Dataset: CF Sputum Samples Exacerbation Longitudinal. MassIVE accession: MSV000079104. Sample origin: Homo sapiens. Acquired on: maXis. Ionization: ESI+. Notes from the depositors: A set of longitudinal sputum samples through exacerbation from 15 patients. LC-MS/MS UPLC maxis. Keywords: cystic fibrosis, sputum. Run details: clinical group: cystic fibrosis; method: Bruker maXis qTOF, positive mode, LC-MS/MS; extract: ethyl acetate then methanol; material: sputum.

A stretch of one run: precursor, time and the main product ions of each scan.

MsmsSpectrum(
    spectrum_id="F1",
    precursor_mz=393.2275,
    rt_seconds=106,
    ms2=[(149.025, 45), (150.087, 36), (164.110, 36), (180.107, 38), (212.131, 39), (216.125, 100), (230.141, 32), (276.897, 34), (309.181, 35), (357.212, 31)]
)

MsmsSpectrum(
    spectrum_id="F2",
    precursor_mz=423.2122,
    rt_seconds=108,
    ms2=[(198.131, 61), (285.105, 60), (285.159, 100), (303.160, 72), (318.871, 60), (320.882, 68), (327.883, 58), (330.855, 57), (330.902, 57), (331.223, 78)]
)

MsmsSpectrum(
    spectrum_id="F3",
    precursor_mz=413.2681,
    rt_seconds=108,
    ms2=[(110.063, 45), (252.140, 42), (274.904, 100), (282.856, 44), (293.885, 42), (298.908, 42), (316.853, 72), (334.866, 48), (338.904, 49), (352.874, 48)]
)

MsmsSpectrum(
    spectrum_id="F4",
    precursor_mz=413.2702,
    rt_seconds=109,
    ms2=[(178.089, 73), (182.994, 52), (246.143, 55), (324.884, 58), (334.867, 95), (336.895, 55), (337.381, 71), (339.311, 60), (352.874, 100), (370.888, 93)]
)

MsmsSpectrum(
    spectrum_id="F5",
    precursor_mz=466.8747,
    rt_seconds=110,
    ms2=[(253.146, 37), (287.908, 36), (292.909, 60), (313.143, 35), (331.391, 65), (334.863, 64), (349.314, 42), (370.879, 100), (377.150, 35), (426.853, 39)]
)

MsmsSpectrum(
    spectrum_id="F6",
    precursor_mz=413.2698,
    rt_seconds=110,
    ms2=[(187.109, 63), (227.105, 45), (236.887, 45), (350.874, 60), (352.878, 100), (354.871, 46), (366.189, 44), (388.903, 64), (392.851, 59), (413.267, 49)]
)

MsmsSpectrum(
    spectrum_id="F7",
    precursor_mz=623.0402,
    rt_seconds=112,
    ms2=[(322.149, 37), (401.805, 29), (405.904, 31), (417.750, 29), (422.842, 33), (475.998, 41), (477.994, 32), (540.012, 63), (558.029, 40), (623.038, 100)]
)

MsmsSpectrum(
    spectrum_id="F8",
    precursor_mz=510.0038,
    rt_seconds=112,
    ms2=[(293.163, 57), (369.058, 56), (370.876, 68), (375.698, 100), (398.679, 57), (422.760, 73), (423.779, 59), (430.145, 63), (441.436, 60), (450.845, 85)]
)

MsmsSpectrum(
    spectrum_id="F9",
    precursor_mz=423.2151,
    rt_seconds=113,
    ms2=[(129.108, 60), (132.102, 100), (223.104, 91), (243.137, 67), (285.151, 77), (302.172, 70), (326.910, 72), (341.242, 70), (356.857, 63), (404.174, 63)]
)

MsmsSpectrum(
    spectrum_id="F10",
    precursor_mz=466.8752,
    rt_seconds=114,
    ms2=[(148.044, 55), (300.376, 50), (310.920, 87), (345.165, 72), (352.875, 100), (354.879, 59), (358.864, 51), (360.052, 54), (370.879, 54), (425.834, 52)]
)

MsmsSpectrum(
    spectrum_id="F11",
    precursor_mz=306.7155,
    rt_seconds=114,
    ms2=[(97.994, 63), (113.076, 54), (158.996, 57), (216.885, 56), (245.901, 100), (253.166, 77), (263.908, 66), (270.197, 56), (285.949, 56), (304.078, 53)]
)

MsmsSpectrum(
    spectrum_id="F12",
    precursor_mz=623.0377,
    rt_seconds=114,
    ms2=[(300.021, 28), (311.951, 41), (447.854, 28), (448.785, 31), (469.242, 32), (470.756, 27), (523.808, 32), (540.010, 77), (545.969, 28), (623.042, 100)]
)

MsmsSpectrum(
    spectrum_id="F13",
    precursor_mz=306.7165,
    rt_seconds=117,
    ms2=[(129.100, 100), (152.076, 54), (180.953, 60), (197.111, 48), (215.141, 50), (223.910, 57), (253.167, 68), (259.921, 49), (263.908, 79), (270.195, 54)]
)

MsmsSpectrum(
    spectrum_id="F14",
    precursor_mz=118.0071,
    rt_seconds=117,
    ms2=[(115.972, 100)]
)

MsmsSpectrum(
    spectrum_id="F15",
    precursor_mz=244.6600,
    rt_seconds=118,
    ms2=[(100.994, 49), (109.107, 55), (110.073, 100), (134.940, 69), (176.894, 47), (185.907, 48), (189.129, 51), (199.931, 98), (222.942, 53), (234.953, 49)]
)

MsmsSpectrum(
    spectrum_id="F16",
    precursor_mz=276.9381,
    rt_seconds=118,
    ms2=[(116.933, 42), (117.059, 27), (134.942, 100), (152.952, 72), (159.093, 29), (170.964, 42), (205.094, 30), (216.946, 40), (234.950, 32), (248.940, 28)]
)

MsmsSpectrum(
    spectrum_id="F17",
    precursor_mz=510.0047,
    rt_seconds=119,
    ms2=[(93.995, 55), (279.131, 49), (370.888, 48), (373.884, 48), (374.873, 100), (423.755, 61), (427.767, 57), (438.478, 58), (465.297, 50), (507.270, 49)]
)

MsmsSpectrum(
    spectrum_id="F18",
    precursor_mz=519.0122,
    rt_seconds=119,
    ms2=[(383.874, 72), (389.144, 100), (395.481, 97), (429.778, 73), (442.491, 71), (459.477, 60), (468.850, 67), (480.487, 91), (507.491, 77), (507.525, 65)]
)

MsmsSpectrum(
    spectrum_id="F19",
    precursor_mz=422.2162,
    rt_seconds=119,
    ms2=[(196.147, 52), (197.133, 78), (234.930, 68), (242.157, 66), (291.896, 57), (313.217, 52), (318.928, 52), (353.066, 55), (354.882, 100), (359.871, 52)]
)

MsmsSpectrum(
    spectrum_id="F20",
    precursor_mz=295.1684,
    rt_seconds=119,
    ms2=[(137.054, 59), (147.001, 61), (152.957, 79), (168.029, 52), (186.921, 74), (206.925, 58), (212.929, 71), (260.917, 100), (278.909, 75), (283.082, 56)]
)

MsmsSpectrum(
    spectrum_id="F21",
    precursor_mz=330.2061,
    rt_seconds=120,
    ms2=[(171.117, 60), (210.026, 52), (217.122, 76), (223.898, 43), (263.893, 49), (269.922, 100), (270.921, 40), (276.912, 49), (290.908, 47), (312.929, 47)]
)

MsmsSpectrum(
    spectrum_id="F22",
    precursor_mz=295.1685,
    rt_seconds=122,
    ms2=[(120.080, 100), (123.045, 49), (162.054, 47), (166.090, 48), (186.926, 52), (188.980, 47), (214.934, 48), (233.907, 47), (260.919, 50), (270.927, 50)]
)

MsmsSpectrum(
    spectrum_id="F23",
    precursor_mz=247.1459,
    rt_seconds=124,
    ms2=[(110.071, 49), (118.069, 47), (144.084, 100), (146.062, 85), (164.018, 49), (164.928, 74), (170.062, 75), (185.907, 48), (213.937, 54), (220.939, 59)]
)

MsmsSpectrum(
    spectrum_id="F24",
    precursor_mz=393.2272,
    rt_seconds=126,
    ms2=[(149.025, 63), (150.096, 100), (154.093, 54), (161.070, 53), (216.127, 54), (230.933, 43), (264.182, 41), (276.893, 46), (294.900, 47), (309.184, 50)]
)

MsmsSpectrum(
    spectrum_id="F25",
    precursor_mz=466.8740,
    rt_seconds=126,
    ms2=[(171.994, 26), (266.942, 26), (292.909, 28), (330.899, 27), (334.864, 44), (351.378, 27), (352.875, 32), (370.882, 100), (378.973, 30), (388.900, 39)]
)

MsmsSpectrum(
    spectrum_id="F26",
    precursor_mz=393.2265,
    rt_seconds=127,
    ms2=[(150.092, 100), (198.121, 38), (230.145, 45), (244.065, 36), (250.103, 37), (260.026, 34), (296.892, 42), (331.890, 35), (338.887, 38), (339.190, 41)]
)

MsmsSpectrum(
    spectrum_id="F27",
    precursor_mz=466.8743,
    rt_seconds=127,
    ms2=[(152.085, 69), (197.132, 82), (236.102, 53), (274.900, 75), (284.873, 53), (302.158, 51), (350.070, 56), (352.871, 58), (370.886, 100), (371.880, 59)]
)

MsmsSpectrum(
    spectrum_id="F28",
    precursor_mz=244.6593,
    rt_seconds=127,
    ms2=[(126.038, 51), (129.105, 83), (136.993, 40), (144.047, 37), (146.063, 100), (156.944, 41), (184.069, 38), (200.948, 45), (219.935, 43), (231.932, 93)]
)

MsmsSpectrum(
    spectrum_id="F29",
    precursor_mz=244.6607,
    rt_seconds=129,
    ms2=[(96.042, 34), (97.989, 35), (129.103, 100), (142.018, 32), (152.952, 32), (161.915, 38), (182.934, 34), (188.075, 92), (194.915, 63), (203.921, 37)]
)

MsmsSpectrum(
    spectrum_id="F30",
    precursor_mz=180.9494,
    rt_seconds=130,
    ms2=[(97.969, 33), (102.044, 33), (111.958, 34), (116.934, 100), (122.947, 37), (124.022, 40), (134.943, 82), (138.990, 34), (152.951, 56), (176.979, 39)]
)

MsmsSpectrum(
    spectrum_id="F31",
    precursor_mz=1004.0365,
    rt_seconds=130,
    ms2=[(392.765, 17), (690.790, 22), (708.832, 16), (798.095, 14), (873.041, 20), (943.999, 100), (944.111, 16), (944.207, 14), (944.999, 50), (983.938, 17)]
)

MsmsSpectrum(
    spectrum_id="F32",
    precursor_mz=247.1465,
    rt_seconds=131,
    ms2=[(118.069, 93), (122.046, 69), (144.082, 99), (146.060, 100), (170.059, 82), (173.939, 52), (176.899, 51), (194.913, 88), (202.922, 75), (212.922, 67)]
)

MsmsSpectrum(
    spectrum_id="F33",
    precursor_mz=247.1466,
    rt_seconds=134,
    ms2=[(91.058, 27), (118.066, 39), (144.080, 30), (145.961, 29), (146.061, 100), (160.930, 30), (170.059, 40), (194.912, 35), (213.940, 31), (236.951, 32)]
)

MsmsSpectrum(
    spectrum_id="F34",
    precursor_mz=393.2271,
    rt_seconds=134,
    ms2=[(149.025, 100), (150.091, 96), (177.008, 45), (216.124, 60), (231.148, 44), (245.897, 41), (289.873, 45), (294.899, 49), (309.189, 81), (317.044, 41)]
)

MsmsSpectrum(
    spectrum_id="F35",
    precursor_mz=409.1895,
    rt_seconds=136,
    ms2=[(247.134, 100), (253.140, 63), (279.764, 66), (289.137, 91), (295.129, 61), (299.253, 81), (299.897, 59), (342.375, 60), (357.914, 60), (359.124, 77)]
)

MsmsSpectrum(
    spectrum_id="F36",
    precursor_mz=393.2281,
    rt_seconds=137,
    ms2=[(132.103, 98), (143.047, 62), (216.127, 76), (230.138, 65), (282.022, 62), (285.102, 66), (289.064, 71), (294.912, 100), (299.845, 70), (309.192, 90)]
)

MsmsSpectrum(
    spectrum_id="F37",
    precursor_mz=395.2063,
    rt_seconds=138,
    ms2=[(150.093, 100), (200.082, 29), (216.121, 56), (248.936, 35), (251.900, 29), (269.922, 36), (285.162, 29), (298.897, 35), (309.184, 35), (330.399, 29)]
)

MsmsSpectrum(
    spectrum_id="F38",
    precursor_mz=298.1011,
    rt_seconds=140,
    ms2=[(110.070, 22), (136.062, 100), (137.063, 18), (138.102, 15), (185.910, 16), (194.910, 21), (198.061, 17), (232.900, 15), (251.915, 26), (260.897, 18)]
)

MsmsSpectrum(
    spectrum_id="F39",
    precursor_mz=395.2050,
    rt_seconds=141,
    ms2=[(116.074, 69), (120.084, 54), (150.091, 100), (174.115, 60), (216.120, 55), (217.129, 79), (229.146, 53), (292.866, 77), (297.904, 57), (309.184, 66)]
)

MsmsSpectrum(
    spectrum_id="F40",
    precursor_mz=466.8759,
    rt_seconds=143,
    ms2=[(219.024, 37), (311.905, 33), (314.875, 46), (334.866, 42), (345.978, 32), (352.879, 41), (370.887, 100), (388.896, 62), (430.112, 32), (436.172, 32)]
)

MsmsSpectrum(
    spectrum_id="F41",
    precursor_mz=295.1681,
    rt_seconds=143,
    ms2=[(120.079, 63), (136.065, 100), (147.932, 23), (165.054, 30), (216.882, 24), (221.928, 33), (230.941, 24), (233.899, 24), (239.944, 26), (257.972, 32)]
)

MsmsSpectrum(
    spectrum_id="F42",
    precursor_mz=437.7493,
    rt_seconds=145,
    ms2=[(155.083, 100), (244.130, 56), (282.159, 37), (313.168, 34), (323.676, 33), (330.674, 32), (333.958, 33), (336.883, 38), (345.712, 38), (380.235, 43)]
)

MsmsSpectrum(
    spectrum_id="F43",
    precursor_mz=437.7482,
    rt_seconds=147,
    ms2=[(126.054, 69), (127.086, 100), (155.083, 81), (230.120, 58), (244.132, 54), (244.168, 79), (312.179, 88), (368.871, 55), (369.826, 53), (375.883, 52)]
)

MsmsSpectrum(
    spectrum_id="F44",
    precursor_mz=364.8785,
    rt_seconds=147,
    ms2=[(120.082, 35), (187.122, 33), (226.176, 32), (242.011, 30), (244.169, 100), (256.096, 29), (260.922, 29), (318.891, 32), (323.876, 30), (346.890, 36)]
)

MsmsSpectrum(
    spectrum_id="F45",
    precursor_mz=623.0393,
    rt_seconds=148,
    ms2=[(129.111, 34), (243.140, 34), (253.073, 36), (355.165, 51), (428.945, 34), (430.125, 35), (434.167, 62), (524.172, 34), (540.016, 42), (623.038, 100)]
)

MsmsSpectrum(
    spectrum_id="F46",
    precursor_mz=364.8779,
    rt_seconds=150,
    ms2=[(115.089, 21), (129.104, 53), (130.085, 18), (147.114, 21), (169.099, 22), (199.109, 50), (244.167, 100), (245.170, 31), (297.193, 19), (315.202, 33)]
)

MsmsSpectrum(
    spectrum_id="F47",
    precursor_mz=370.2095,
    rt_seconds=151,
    ms2=[(129.102, 58), (159.116, 67), (175.038, 56), (179.123, 49), (181.098, 51), (208.072, 51), (226.157, 79), (244.167, 98), (323.212, 50), (354.881, 100)]
)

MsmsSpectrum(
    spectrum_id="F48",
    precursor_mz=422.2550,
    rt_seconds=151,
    ms2=[(129.102, 97), (207.111, 55), (333.823, 45), (339.192, 48), (341.223, 100), (371.712, 63), (373.741, 52), (380.232, 64), (386.231, 70), (395.233, 59)]
)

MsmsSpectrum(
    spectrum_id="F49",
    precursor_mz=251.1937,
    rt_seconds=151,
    ms2=[(104.063, 26), (113.071, 40), (129.104, 71), (134.949, 30), (136.944, 27), (155.919, 26), (164.979, 25), (201.948, 26), (216.932, 100), (234.947, 96)]
)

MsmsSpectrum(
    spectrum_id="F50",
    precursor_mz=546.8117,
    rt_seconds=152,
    ms2=[(199.109, 64), (227.104, 51), (269.128, 46), (367.199, 31), (407.365, 33), (427.495, 37), (433.762, 66), (434.260, 37), (495.306, 37), (546.816, 100)]
)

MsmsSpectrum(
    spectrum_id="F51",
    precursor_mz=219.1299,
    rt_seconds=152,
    ms2=[(101.950, 34), (110.073, 100), (134.944, 53), (147.069, 33), (152.952, 66), (160.992, 34), (161.960, 32), (172.948, 31), (180.952, 40), (199.992, 48)]
)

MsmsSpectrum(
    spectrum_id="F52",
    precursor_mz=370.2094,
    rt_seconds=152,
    ms2=[(129.104, 49), (130.089, 57), (147.111, 49), (227.107, 52), (244.169, 100), (300.916, 66), (314.674, 56), (338.893, 45), (351.680, 44), (354.885, 63)]
)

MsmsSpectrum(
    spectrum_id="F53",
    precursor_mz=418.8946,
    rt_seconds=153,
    ms2=[(141.101, 75), (189.091, 91), (199.109, 89), (211.140, 66), (213.088, 85), (244.172, 100), (279.132, 65), (297.142, 72), (317.114, 68), (338.913, 88)]
)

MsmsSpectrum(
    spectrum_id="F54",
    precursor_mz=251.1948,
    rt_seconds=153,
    ms2=[(120.083, 25), (129.105, 100), (147.118, 26), (168.938, 22), (170.962, 31), (180.953, 24), (182.937, 21), (195.913, 27), (216.938, 38), (243.169, 25)]
)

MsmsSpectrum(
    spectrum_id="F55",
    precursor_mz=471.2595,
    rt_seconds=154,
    ms2=[(129.064, 35), (186.090, 69), (187.095, 30), (212.107, 26), (215.140, 100), (227.106, 40), (306.725, 24), (344.374, 21), (355.344, 21), (392.138, 35)]
)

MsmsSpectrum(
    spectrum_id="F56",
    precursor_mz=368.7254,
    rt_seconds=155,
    ms2=[(129.104, 100), (131.083, 23), (141.103, 17), (147.114, 26), (199.110, 17), (214.143, 18), (226.156, 60), (244.167, 38), (323.210, 27), (325.192, 16)]
)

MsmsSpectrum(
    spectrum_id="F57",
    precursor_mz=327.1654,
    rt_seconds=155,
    ms2=[(129.102, 100), (130.086, 15), (136.077, 22), (147.114, 15), (226.163, 22), (233.154, 13), (234.152, 13), (244.168, 12), (254.153, 14), (322.171, 10)]
)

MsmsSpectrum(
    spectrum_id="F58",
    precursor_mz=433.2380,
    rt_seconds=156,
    ms2=[(129.104, 100), (173.092, 69), (185.093, 66), (201.128, 62), (203.105, 67), (215.141, 68), (233.152, 95), (240.134, 57), (265.123, 80), (284.128, 53)]
)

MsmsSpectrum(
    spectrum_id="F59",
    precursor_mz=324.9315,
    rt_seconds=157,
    ms2=[(110.072, 62), (116.073, 55), (129.102, 100), (136.078, 88), (147.077, 35), (147.112, 42), (180.068, 41), (216.130, 42), (229.162, 39), (237.108, 41)]
)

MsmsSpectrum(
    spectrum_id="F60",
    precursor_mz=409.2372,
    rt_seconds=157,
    ms2=[(130.083, 100), (132.101, 84), (136.075, 91), (213.132, 69), (226.158, 71), (244.103, 72), (244.169, 99), (323.204, 78), (359.135, 71), (370.887, 87)]
)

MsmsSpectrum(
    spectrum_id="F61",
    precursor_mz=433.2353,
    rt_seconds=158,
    ms2=[(147.113, 97), (169.098, 66), (175.080, 64), (201.089, 77), (203.143, 67), (212.133, 68), (229.123, 80), (231.097, 100), (233.151, 91), (302.143, 83)]
)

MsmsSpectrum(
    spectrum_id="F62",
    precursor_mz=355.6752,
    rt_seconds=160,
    ms2=[(110.070, 33), (112.089, 23), (129.103, 70), (130.086, 27), (136.076, 100), (137.082, 23), (147.112, 43), (187.109, 29), (193.102, 24), (258.150, 34)]
)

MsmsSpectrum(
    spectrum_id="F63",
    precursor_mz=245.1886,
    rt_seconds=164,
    ms2=[(110.073, 83), (121.041, 59), (126.026, 49), (129.105, 100), (132.108, 53), (136.007, 49), (172.969, 50), (196.028, 56), (213.048, 54), (239.938, 50)]
)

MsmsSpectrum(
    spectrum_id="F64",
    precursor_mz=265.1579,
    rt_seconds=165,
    ms2=[(103.055, 21), (106.002, 15), (113.989, 18), (120.081, 100), (129.104, 17), (146.021, 14), (151.018, 14), (160.014, 16), (171.045, 14), (173.936, 15)]
)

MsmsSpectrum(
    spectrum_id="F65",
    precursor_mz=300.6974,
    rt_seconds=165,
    ms2=[(110.071, 99), (115.089, 53), (129.102, 53), (136.075, 54), (157.133, 100), (166.061, 40), (186.126, 41), (211.114, 77), (220.079, 47), (239.115, 49)]
)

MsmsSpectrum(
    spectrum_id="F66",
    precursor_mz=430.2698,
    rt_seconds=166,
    ms2=[(116.071, 59), (118.089, 71), (129.103, 100), (131.119, 73), (154.097, 69), (183.112, 71), (212.106, 60), (225.126, 71), (227.117, 71), (242.150, 88)]
)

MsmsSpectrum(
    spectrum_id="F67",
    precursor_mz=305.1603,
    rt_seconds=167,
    ms2=[(116.075, 55), (120.082, 52), (126.056, 78), (129.101, 97), (133.050, 42), (136.076, 100), (159.093, 54), (199.110, 44), (295.146, 42), (305.160, 83)]
)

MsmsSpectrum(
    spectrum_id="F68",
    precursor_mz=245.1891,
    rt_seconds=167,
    ms2=[(91.057, 10), (93.052, 11), (103.055, 44), (120.082, 100), (121.085, 11), (129.103, 31), (130.086, 8), (132.101, 8), (141.102, 9), (151.090, 10)]
)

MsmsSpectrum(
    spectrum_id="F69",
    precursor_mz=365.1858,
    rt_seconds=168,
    ms2=[(119.050, 18), (124.088, 34), (136.077, 100), (137.080, 12), (147.047, 14), (183.152, 21), (227.117, 64), (235.120, 12), (281.125, 16), (356.160, 36)]
)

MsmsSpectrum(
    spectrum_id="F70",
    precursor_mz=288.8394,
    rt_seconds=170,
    ms2=[(110.071, 58), (112.087, 56), (129.103, 100), (132.099, 34), (155.083, 44), (156.078, 94), (173.125, 46), (195.092, 31), (240.141, 32), (267.134, 28)]
)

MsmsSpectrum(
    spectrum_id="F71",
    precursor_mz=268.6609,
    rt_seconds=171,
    ms2=[(112.090, 25), (120.082, 24), (129.102, 100), (130.105, 24), (165.946, 17), (214.129, 18), (222.122, 22), (225.106, 28), (241.142, 20), (251.152, 28)]
)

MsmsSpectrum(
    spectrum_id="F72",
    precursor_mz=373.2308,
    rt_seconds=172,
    ms2=[(115.087, 24), (129.103, 100), (130.106, 22), (132.105, 22), (156.102, 21), (201.127, 76), (215.139, 21), (240.136, 37), (258.151, 19), (260.201, 35)]
)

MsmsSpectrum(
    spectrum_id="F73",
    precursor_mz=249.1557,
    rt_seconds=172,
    ms2=[(110.023, 21), (112.076, 14), (120.087, 16), (129.103, 100), (139.090, 15), (141.101, 15), (220.109, 13), (221.090, 12), (222.119, 12), (240.139, 15)]
)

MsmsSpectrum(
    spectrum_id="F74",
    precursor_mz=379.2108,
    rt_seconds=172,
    ms2=[(102.055, 27), (110.073, 53), (114.091, 100), (120.082, 39), (129.103, 70), (136.080, 41), (173.129, 47), (197.097, 30), (216.122, 36), (258.144, 31)]
)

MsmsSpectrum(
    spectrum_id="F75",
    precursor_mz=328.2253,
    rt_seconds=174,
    ms2=[(110.071, 23), (120.082, 100), (129.103, 37), (136.074, 25), (197.105, 29), (215.145, 25), (224.077, 32), (229.160, 50), (252.061, 23), (255.953, 25)]
)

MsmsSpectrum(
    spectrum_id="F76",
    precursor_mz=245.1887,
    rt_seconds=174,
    ms2=[(98.079, 36), (103.057, 33), (112.091, 54), (120.082, 100), (132.098, 47), (133.108, 37), (144.015, 40), (190.088, 33), (194.921, 42), (215.004, 35)]
)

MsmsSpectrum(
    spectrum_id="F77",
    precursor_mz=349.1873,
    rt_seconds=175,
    ms2=[(106.067, 40), (113.071, 21), (129.102, 62), (136.076, 40), (164.054, 21), (165.065, 31), (174.057, 31), (184.110, 25), (187.105, 22), (349.188, 100)]
)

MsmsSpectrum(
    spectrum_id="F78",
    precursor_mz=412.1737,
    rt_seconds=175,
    ms2=[(102.056, 28), (120.083, 39), (129.105, 29), (136.074, 36), (146.064, 26), (185.090, 28), (226.158, 28), (229.159, 100), (291.140, 33), (370.891, 37)]
)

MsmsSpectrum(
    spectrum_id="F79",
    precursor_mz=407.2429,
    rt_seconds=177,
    ms2=[(129.102, 19), (136.076, 17), (173.132, 17), (201.126, 52), (210.114, 20), (323.200, 100), (324.205, 23), (353.208, 25), (371.220, 43), (386.181, 21)]
)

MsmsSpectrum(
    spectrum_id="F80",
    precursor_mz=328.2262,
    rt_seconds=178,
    ms2=[(110.073, 36), (120.081, 78), (129.104, 63), (139.086, 39), (171.083, 35), (215.142, 100), (216.147, 32), (239.080, 34), (261.951, 37), (303.107, 40)]
)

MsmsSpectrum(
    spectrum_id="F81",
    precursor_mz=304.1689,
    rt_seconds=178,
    ms2=[(100.026, 25), (110.072, 28), (120.080, 27), (130.067, 37), (140.000, 22), (144.082, 22), (146.061, 62), (159.094, 25), (188.073, 100), (189.076, 25)]
)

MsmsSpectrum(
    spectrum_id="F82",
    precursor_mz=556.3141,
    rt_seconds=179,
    ms2=[(129.103, 22), (136.078, 30), (157.131, 15), (186.126, 17), (214.122, 42), (215.140, 16), (221.088, 14), (229.157, 15), (230.117, 100), (311.174, 18)]
)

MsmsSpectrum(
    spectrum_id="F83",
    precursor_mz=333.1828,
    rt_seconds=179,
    ms2=[(120.080, 100), (129.104, 49), (136.078, 79), (156.079, 60), (191.117, 71), (199.114, 43), (214.914, 46), (217.140, 53), (240.138, 54), (294.182, 55)]
)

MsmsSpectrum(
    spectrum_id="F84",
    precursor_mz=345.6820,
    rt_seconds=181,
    ms2=[(110.072, 69), (113.071, 45), (129.104, 100), (130.088, 63), (132.079, 42), (147.114, 43), (155.085, 46), (170.061, 48), (219.080, 46), (240.139, 47)]
)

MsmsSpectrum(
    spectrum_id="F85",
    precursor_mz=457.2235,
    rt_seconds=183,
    ms2=[(102.056, 37), (128.108, 100), (129.103, 51), (136.077, 30), (141.109, 29), (165.057, 33), (201.124, 42), (215.140, 40), (229.154, 31), (253.168, 31)]
)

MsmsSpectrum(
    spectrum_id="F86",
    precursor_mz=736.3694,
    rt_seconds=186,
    ms2=[(171.112, 31), (279.135, 39), (323.171, 36), (358.196, 31), (364.190, 56), (414.209, 54), (693.368, 100), (719.341, 48), (720.335, 39), (736.374, 67)]
)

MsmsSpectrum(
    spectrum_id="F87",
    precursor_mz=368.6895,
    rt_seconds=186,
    ms2=[(129.103, 74), (130.066, 39), (159.094, 100), (166.090, 30), (170.058, 29), (243.116, 37), (263.128, 29), (301.119, 51), (351.145, 75), (362.192, 34)]
)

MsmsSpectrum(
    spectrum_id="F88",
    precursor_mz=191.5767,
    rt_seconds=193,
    ms2=[(106.067, 88), (109.075, 36), (114.039, 100), (117.061, 41), (121.012, 55), (145.079, 39), (146.066, 44), (152.951, 52), (162.038, 49), (173.073, 83)]
)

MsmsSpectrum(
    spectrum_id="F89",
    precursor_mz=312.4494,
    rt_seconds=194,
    ms2=[(110.072, 57), (112.087, 30), (129.104, 59), (156.078, 100), (157.109, 52), (187.074, 27), (225.173, 44), (242.198, 72), (270.196, 37), (284.127, 27)]
)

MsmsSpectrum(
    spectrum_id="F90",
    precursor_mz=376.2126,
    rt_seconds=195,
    ms2=[(116.071, 40), (120.083, 93), (129.104, 63), (130.106, 40), (166.088, 39), (173.135, 59), (217.085, 49), (229.156, 100), (241.154, 45), (267.140, 65)]
)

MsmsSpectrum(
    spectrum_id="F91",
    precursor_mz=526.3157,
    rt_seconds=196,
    ms2=[(120.078, 40), (132.102, 33), (136.079, 36), (157.132, 32), (187.111, 100), (230.083, 34), (242.117, 36), (408.229, 35), (506.871, 33), (515.214, 35)]
)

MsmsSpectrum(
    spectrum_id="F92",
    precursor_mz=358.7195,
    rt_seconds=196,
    ms2=[(120.081, 44), (132.103, 59), (143.120, 100), (170.060, 28), (171.115, 53), (189.127, 43), (190.129, 35), (201.127, 97), (229.143, 36), (341.231, 29)]
)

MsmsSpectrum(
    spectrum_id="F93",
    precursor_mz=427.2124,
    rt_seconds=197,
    ms2=[(114.092, 100), (118.092, 15), (120.082, 22), (129.105, 25), (136.078, 15), (166.085, 31), (180.102, 20), (208.099, 14), (216.127, 46), (251.156, 14)]
)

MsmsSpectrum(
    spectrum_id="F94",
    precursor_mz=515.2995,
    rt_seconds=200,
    ms2=[(120.081, 100), (126.058, 43), (136.079, 44), (201.125, 48), (217.133, 61), (227.108, 44), (229.117, 54), (243.136, 64), (279.128, 45), (318.214, 46)]
)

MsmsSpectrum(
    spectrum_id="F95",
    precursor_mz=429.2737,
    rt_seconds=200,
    ms2=[(110.073, 37), (120.082, 51), (136.075, 41), (141.103, 24), (159.093, 33), (173.130, 66), (201.127, 61), (215.144, 24), (229.161, 100), (237.133, 25)]
)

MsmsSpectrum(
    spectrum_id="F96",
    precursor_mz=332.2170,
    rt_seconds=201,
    ms2=[(110.073, 15), (132.104, 16), (166.064, 20), (181.110, 17), (209.105, 23), (235.121, 100), (236.122, 14), (306.158, 46), (322.193, 17), (330.203, 14)]
)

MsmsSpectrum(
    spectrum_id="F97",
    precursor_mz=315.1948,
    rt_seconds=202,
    ms2=[(116.071, 44), (120.083, 100), (129.108, 41), (130.066, 40), (159.094, 36), (188.069, 29), (254.162, 42), (261.893, 32), (269.919, 41), (277.900, 29)]
)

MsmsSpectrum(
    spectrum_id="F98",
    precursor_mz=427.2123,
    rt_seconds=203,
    ms2=[(110.072, 16), (120.082, 51), (121.087, 14), (129.101, 19), (134.096, 21), (136.076, 21), (159.095, 14), (162.093, 100), (198.092, 16), (320.117, 15)]
)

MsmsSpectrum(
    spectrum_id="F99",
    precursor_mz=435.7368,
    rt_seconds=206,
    ms2=[(110.073, 38), (120.083, 52), (171.118, 36), (213.089, 53), (229.121, 95), (229.151, 64), (287.139, 49), (295.118, 37), (398.168, 100), (399.168, 46)]
)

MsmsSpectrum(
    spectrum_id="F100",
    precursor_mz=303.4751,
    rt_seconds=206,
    ms2=[(120.080, 74), (170.060, 95), (195.117, 72), (252.962, 70), (254.081, 81), (261.111, 94), (266.955, 71), (275.101, 100), (280.940, 71), (300.141, 91)]
)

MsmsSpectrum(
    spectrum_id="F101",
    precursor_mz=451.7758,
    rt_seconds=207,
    ms2=[(120.081, 44), (129.104, 62), (132.102, 47), (159.113, 100), (160.116, 36), (185.127, 26), (187.145, 27), (201.126, 36), (315.686, 31), (370.179, 35)]
)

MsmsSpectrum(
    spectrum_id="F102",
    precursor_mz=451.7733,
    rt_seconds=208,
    ms2=[(120.085, 58), (132.104, 100), (133.105, 62), (159.116, 91), (187.113, 97), (201.125, 52), (234.153, 75), (261.169, 52), (394.159, 58), (398.178, 77)]
)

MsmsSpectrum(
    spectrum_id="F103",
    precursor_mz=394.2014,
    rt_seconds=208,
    ms2=[(103.053, 18), (110.071, 19), (120.081, 49), (130.069, 17), (138.093, 17), (141.101, 27), (156.104, 22), (167.082, 18), (201.125, 100), (260.141, 18)]
)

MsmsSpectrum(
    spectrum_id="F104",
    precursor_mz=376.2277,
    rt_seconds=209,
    ms2=[(102.056, 58), (120.081, 100), (121.083, 42), (129.106, 50), (141.102, 48), (204.909, 42), (231.114, 41), (251.120, 41), (263.145, 56), (278.075, 46)]
)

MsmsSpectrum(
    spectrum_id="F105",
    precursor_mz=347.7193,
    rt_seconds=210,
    ms2=[(110.071, 28), (120.081, 58), (130.069, 61), (223.156, 33), (224.107, 28), (236.137, 29), (246.111, 38), (251.154, 100), (252.155, 51), (271.186, 39)]
)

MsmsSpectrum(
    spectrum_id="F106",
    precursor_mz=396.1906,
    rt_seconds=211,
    ms2=[(120.082, 100), (156.098, 32), (166.088, 48), (201.128, 45), (289.897, 35), (303.176, 44), (330.926, 37), (343.149, 49), (384.150, 38), (390.693, 40)]
)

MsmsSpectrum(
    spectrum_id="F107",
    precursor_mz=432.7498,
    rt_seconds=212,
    ms2=[(120.081, 99), (129.101, 66), (164.080, 64), (171.115, 64), (242.188, 53), (263.143, 68), (274.121, 97), (284.179, 53), (302.121, 100), (354.146, 64)]
)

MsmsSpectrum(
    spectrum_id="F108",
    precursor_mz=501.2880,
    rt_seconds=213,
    ms2=[(110.072, 84), (120.083, 56), (132.104, 100), (136.076, 54), (169.134, 46), (197.131, 67), (201.121, 37), (229.155, 41), (390.184, 32), (457.236, 35)]
)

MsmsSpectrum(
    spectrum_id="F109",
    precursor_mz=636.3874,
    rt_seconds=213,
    ms2=[(263.142, 35), (343.181, 42), (360.125, 54), (388.122, 37), (389.217, 42), (517.251, 39), (576.367, 100), (580.640, 35), (633.283, 37), (636.394, 96)]
)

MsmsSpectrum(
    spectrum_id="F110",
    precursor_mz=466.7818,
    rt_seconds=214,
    ms2=[(120.080, 100), (136.079, 66), (166.087, 36), (201.127, 52), (205.100, 40), (229.117, 41), (279.132, 49), (315.695, 36), (370.886, 51), (443.245, 43)]
)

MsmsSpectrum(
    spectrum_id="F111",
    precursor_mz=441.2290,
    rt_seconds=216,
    ms2=[(120.083, 81), (128.108, 100), (136.077, 20), (166.090, 23), (194.129, 16), (208.100, 36), (212.133, 17), (230.143, 25), (231.148, 17), (357.188, 23)]
)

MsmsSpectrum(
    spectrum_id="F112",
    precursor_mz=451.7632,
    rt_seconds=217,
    ms2=[(120.082, 41), (132.105, 39), (143.117, 32), (173.128, 100), (183.150, 32), (185.129, 47), (254.170, 32), (279.174, 40), (401.229, 30), (422.216, 36)]
)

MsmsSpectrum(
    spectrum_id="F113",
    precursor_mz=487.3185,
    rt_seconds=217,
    ms2=[(120.082, 48), (129.103, 32), (136.078, 35), (197.131, 42), (199.183, 58), (215.142, 62), (227.176, 40), (243.138, 100), (245.189, 36), (280.160, 28)]
)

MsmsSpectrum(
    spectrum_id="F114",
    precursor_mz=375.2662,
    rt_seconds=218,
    ms2=[(116.072, 37), (116.109, 67), (120.080, 56), (129.103, 53), (130.053, 41), (158.120, 100), (159.097, 51), (197.127, 38), (294.904, 37), (330.926, 51)]
)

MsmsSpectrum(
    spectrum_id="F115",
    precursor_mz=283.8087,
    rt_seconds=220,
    ms2=[(120.080, 84), (177.103, 80), (192.927, 63), (226.913, 93), (230.933, 100), (231.926, 64), (244.025, 63), (253.124, 86), (274.115, 63), (276.117, 67)]
)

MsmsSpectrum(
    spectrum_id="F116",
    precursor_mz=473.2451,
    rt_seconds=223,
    ms2=[(120.082, 26), (143.121, 11), (183.112, 11), (201.125, 19), (215.141, 100), (216.145, 11), (231.115, 47), (232.114, 12), (266.172, 13), (325.810, 9)]
)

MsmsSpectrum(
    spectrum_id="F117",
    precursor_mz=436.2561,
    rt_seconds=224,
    ms2=[(102.056, 41), (129.105, 69), (157.133, 51), (226.118, 44), (233.149, 39), (299.115, 39), (342.724, 47), (353.179, 47), (379.182, 48), (386.184, 100)]
)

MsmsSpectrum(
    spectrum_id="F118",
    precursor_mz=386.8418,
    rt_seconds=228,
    ms2=[(135.068, 27), (136.077, 100), (205.096, 26), (223.109, 81), (224.112, 30), (255.788, 20), (336.145, 34), (348.846, 21), (366.139, 23), (366.655, 34)]
)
